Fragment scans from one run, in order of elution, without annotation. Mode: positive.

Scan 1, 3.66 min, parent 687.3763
>25%: [437.2069, 562.2889, 687.3753]
5-25%: [270.1180, 271.1205, 275.1083, 363.1291, 438.2123, 524.1906, 560.2563]

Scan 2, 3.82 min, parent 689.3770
>25%: [518.2449, 519.2533, 643.3290]
5-25%: [182.0823, 273.1654, 274.1635, 608.3264, 644.3499, 652.8210, 672.2718]

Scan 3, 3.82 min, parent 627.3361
>25%: [291.1722, 468.2509, 593.3359, 624.0332]
5-25%: [148.0740, 275.1758, 344.1740, 541.9962, 609.3270, 625.3629]

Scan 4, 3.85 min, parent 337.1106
>25%: [337.1059]
5-25%: [326.1566]
<5%: [83.0840, 179.9480, 221.1458, 303.1455, 321.7271, 324.1713, 331.2160, 335.2221]

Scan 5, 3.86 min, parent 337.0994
>25%: [126.0896, 326.1587]
5-25%: [254.0749, 260.0621, 291.0977, 296.0936, 304.1729, 324.1328, 326.6558, 335.1729]

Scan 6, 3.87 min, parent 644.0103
>25%: [594.3391, 644.0045]
5-25%: [301.1526, 344.1701, 345.1758, 468.2469, 469.2523, 470.2578, 595.3384, 640.3798]

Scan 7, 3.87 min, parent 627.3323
>25%: [291.1725, 309.1797, 593.3374, 624.0306]
5-25%: [126.0940, 166.0872, 468.2494, 469.2609, 625.0411, 625.3629]

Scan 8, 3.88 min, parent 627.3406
>25%: [291.1750, 309.1826, 593.3356, 624.0340, 625.3674]
5-25%: [126.0912, 184.0979, 293.1852, 625.0419, 627.3349]

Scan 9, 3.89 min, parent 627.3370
>25%: [184.0992, 291.1721, 309.1810, 624.0338]
5-25%: [126.0914, 150.0916, 166.0894, 275.1787, 625.0387, 625.3267]

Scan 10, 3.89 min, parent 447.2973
>25%: [136.0582, 149.0960, 155.0766, 177.1290, 222.1518, 285.1904, 302.0819, 365.1486, 383.1304, 445.3378]

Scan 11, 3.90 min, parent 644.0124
>25%: [345.1738, 469.2524, 594.3380, 595.3351, 644.0071]
5-25%: [273.1632, 468.2506, 518.0328, 640.3845, 641.3867]

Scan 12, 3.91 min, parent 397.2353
>25%: [208.0972, 226.1077]
5-25%: [166.0850, 209.1008, 227.1146, 284.8995, 397.2319]
<5%: [184.1359, 228.1124, 305.1553]

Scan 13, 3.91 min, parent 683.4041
>25%: [512.2784]
5-25%: [211.1302, 318.1875, 348.1999, 373.1792, 387.1834, 411.2965, 513.2743, 658.2720, 683.4090]

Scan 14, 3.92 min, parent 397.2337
>25%: [166.0881, 208.0970, 226.1078]
5-25%: [138.0553, 167.0897, 169.1019, 209.0998, 235.0575, 239.1453, 395.2492]

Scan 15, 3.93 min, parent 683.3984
>25%: [512.2771, 683.3951]
5-25%: [195.0724, 345.2141, 411.1943, 439.2202, 466.2299, 467.2419, 513.2707, 591.3189]

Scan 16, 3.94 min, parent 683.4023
>25%: [512.2800, 513.2786]
5-25%: [358.1424, 411.1990, 440.2228, 466.2313, 514.2818, 591.3277, 637.3649, 683.4048]

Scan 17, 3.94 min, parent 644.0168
>25%: [210.1150, 344.1791, 345.1753, 469.2560, 594.3387, 595.3314, 641.3807, 644.0087]
5-25%: [285.1641, 335.1999]

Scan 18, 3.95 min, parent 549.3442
>25%: [299.1763, 300.1830, 549.3450]
5-25%: [225.1393, 301.1877, 424.2577, 425.2702, 547.3326]
<5%: [242.1682, 285.1690]

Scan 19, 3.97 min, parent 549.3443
>25%: [299.1780, 300.1837, 549.3453]
5-25%: [225.1387, 227.1521, 301.1880, 424.2609, 425.2655, 426.2668]
<5%: [226.1519]

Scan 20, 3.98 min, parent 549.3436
>25%: [299.1748, 300.1835, 549.3452]
5-25%: [271.1449, 301.1870, 424.2671, 425.2688]
<5%: [225.1425, 285.1619, 426.2672]

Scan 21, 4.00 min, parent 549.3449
>25%: [299.1757, 300.1837, 549.3440]
5-25%: [301.1895, 424.2636, 425.2694, 426.2764]
<5%: [198.1129, 285.1606, 300.1361]

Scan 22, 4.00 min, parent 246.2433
>25%: [246.2454]
5-25%: [88.0768, 124.0898, 147.0890]
<5%: [119.0468, 132.0940, 189.1275, 202.8601, 204.1619, 237.0281]

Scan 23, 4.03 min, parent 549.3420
>25%: [299.1773, 300.1843, 301.1898, 426.2736, 549.3450]
5-25%: [241.1707, 271.1439, 302.1948, 424.2639, 425.2668]

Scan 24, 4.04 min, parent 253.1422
>25%: [253.1436]
5-25%: [81.0683, 132.0244, 166.0277, 206.0838, 212.9422, 229.0356, 231.0588, 235.0193, 235.1816]

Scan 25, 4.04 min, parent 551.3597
>25%: [299.1772, 300.1848, 301.1926, 426.2739, 549.3447, 551.3595]
5-25%: [227.1585, 302.1971, 425.2671, 427.2742]

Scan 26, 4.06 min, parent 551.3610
>25%: [300.1830, 301.1905, 426.2780, 551.3587]
5-25%: [271.1470, 299.1747, 302.1973, 425.2655, 427.2748, 549.3423]

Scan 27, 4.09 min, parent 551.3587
>25%: [301.1924, 426.2751, 551.3606]
5-25%: [227.1547, 247.1819, 279.0487, 300.1813, 302.1962, 427.2823, 549.3328]

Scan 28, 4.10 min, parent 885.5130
>25%: [885.5153]
5-25%: [343.1665, 437.2324, 635.3328, 636.3445, 760.4273, 883.4930]
<5%: [483.2289, 508.2566, 761.4216]

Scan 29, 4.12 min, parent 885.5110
>25%: [636.3477, 885.5132]
5-25%: [343.1682, 465.1257, 510.2653, 635.3414, 760.4331, 761.4323, 882.4879, 883.4800]

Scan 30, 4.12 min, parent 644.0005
>25%: [303.1742, 314.9849, 337.1796, 375.1493, 468.2431, 594.3218, 622.3433, 641.0038, 642.0096, 642.3770]

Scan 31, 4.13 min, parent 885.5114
>25%: [885.5109]
5-25%: [343.1682, 510.2643, 635.3436, 636.3464, 760.4276, 761.4282, 762.4298, 883.4644]
<5%: [344.1701]

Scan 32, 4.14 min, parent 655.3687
>25%: [150.0923, 168.1028, 291.1717, 609.3307]
5-25%: [273.1643, 275.1744, 292.1770, 293.1902, 622.0317, 655.3684]

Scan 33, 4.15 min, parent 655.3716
>25%: [275.1735, 291.1696, 293.1867]
5-25%: [150.0919, 273.1610, 275.1393, 292.1760, 609.3293, 610.3443, 655.3660]

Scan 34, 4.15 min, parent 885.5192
>25%: [343.1605, 635.3506, 885.5117]
5-25%: [344.1656, 468.2434, 510.2649, 636.3582, 760.4230, 761.4271, 883.5007]

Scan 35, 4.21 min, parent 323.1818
>25%: [323.1855]
5-25%: [83.0481, 124.0820, 178.0798, 266.0228, 289.1496, 300.0753, 302.0217, 313.2159, 319.0545]

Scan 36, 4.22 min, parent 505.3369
>25%: [505.3375]
5-25%: [97.0986, 186.9122, 269.0584, 274.2246, 300.1010, 413.1154, 424.1348, 444.3067, 446.3224]

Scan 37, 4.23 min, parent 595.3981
>25%: [345.1830, 346.1857, 470.2667]
5-25%: [166.0881, 180.1044, 285.1650, 343.1645, 389.2220, 471.2655, 471.2815]

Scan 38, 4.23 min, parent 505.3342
>25%: [505.3356]
5-25%: [122.0750, 285.3433, 290.0536, 329.1529, 422.0678, 444.3134, 468.2112, 470.2298]
<5%: [378.1745]

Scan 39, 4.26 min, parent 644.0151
>25%: [644.0108]
5-25%: [191.9668, 211.0672, 345.1931, 358.1059, 428.1469, 439.1674, 581.8378, 607.3115, 609.3325]

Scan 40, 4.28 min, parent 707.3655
>25%: [595.3513, 644.0084, 707.3629]
5-25%: [272.9676, 290.1065, 324.1473, 417.1622, 417.1959, 418.5135, 582.2802]

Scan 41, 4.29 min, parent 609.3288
>25%: [331.1669, 484.2457, 485.2577, 609.3297]
5-25%: [318.1566, 343.1645, 468.2559, 481.6760, 593.3360, 607.2952]

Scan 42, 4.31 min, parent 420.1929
>25%: [229.1386, 273.1239, 288.1478, 393.1755, 420.1902]
5-25%: [244.0894, 289.1546, 355.2570, 360.6563, 378.1246]

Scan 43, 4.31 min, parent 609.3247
>25%: [317.1555, 484.2476, 485.2621, 609.3278]
5-25%: [168.0997, 293.1859, 331.1681, 524.1833, 562.3905, 590.2990]

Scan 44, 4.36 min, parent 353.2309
>25%: [353.2304]
5-25%: [126.0916, 164.1310, 230.1447, 255.1391, 257.0725, 266.1065, 319.6706, 333.9506, 347.8222]

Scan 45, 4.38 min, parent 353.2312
>25%: [353.2292]
5-25%: [203.1149, 212.0542, 248.1098, 320.0014, 329.8036, 331.2183, 337.0897, 351.1287, 351.2299]

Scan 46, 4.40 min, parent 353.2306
>25%: [353.2310]
5-25%: [159.1228, 170.9632, 209.0793, 252.9331, 276.0027, 306.1354, 335.2162, 347.9973, 351.1230]

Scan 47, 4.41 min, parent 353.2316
>25%: [353.2297]
5-25%: [181.0972, 182.1073, 335.2119, 340.9714, 344.2209, 351.2148]
<5%: [141.0963, 218.0751, 336.6808]

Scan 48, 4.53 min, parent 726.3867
>25%: [541.2841, 726.3792]
5-25%: [291.1154, 309.1286, 342.1595, 344.1790, 416.2018, 434.2123, 601.3085, 708.3990]

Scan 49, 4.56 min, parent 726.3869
>25%: [726.3840]
5-25%: [150.0912, 251.1202, 314.1666, 342.1554, 343.1645, 344.1703, 416.1962, 541.2792, 601.2974]

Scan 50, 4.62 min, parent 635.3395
>25%: [589.3022, 590.3066]
5-25%: [299.1361, 304.1656, 344.1840, 465.2226, 468.2489, 569.6194, 591.3093, 635.3319]

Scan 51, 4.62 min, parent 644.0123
>25%: [644.0128]
5-25%: [180.1025, 224.0949, 247.1096, 252.0201, 522.0197, 530.4334, 535.4984, 553.0068, 586.6537]

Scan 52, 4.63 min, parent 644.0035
>25%: [644.0113]
5-25%: [287.1338, 371.0995, 516.2312, 539.2787, 586.5627, 600.8635, 602.0185, 640.9961, 642.3739]

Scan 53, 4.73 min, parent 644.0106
>25%: [644.0128]
5-25%: [138.0638, 177.0522, 247.1071, 275.0955, 464.2255, 602.0170, 604.6707, 621.7509, 641.5065]

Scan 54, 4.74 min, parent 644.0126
>25%: [644.0159]
5-25%: [283.0512, 394.7266, 514.2196, 535.8665, 553.2088, 575.1385, 622.0412, 637.3334, 641.0034]

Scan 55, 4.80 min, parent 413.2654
>25%: [413.2682]
5-25%: [171.1140, 178.0471, 179.1135, 216.1096, 304.0786, 310.9949, 354.9941, 357.2715, 366.8082]

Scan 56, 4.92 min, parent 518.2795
>25%: [395.2295, 413.2409, 431.2469, 449.2594, 450.2612, 467.2737, 495.2683, 496.2663]
5-25%: [414.2486, 432.2525]

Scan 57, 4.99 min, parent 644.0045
>25%: [644.0116]
5-25%: [263.1620, 339.0506, 355.1711, 410.2433, 417.1759, 439.2329, 456.7365, 641.0103, 642.4119]

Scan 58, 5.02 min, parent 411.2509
>25%: [411.2548]
<5%: [173.1353, 271.2272, 293.0952, 313.0908, 365.1628, 377.8593, 380.1208, 388.8900, 409.1067]

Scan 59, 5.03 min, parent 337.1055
>25%: [337.1052]
5-25%: [179.0583, 269.9096]
<5%: [105.0340, 158.0178, 221.0097, 279.2003, 283.2408, 292.0195, 311.1272]

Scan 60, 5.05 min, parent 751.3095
>25%: [437.1933, 438.2008]
5-25%: [169.1382, 361.3708, 423.3687, 439.1997, 580.0417, 594.4632, 621.2772, 748.2720]

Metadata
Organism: Homo sapiens
MS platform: impact
Time: day 12
Clinical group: healthy
Material: feces
Extract: ethanol-water (9:1)
Method: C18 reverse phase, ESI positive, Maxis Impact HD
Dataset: Malawi Legume Study
Keywords: Stool, metabolomics
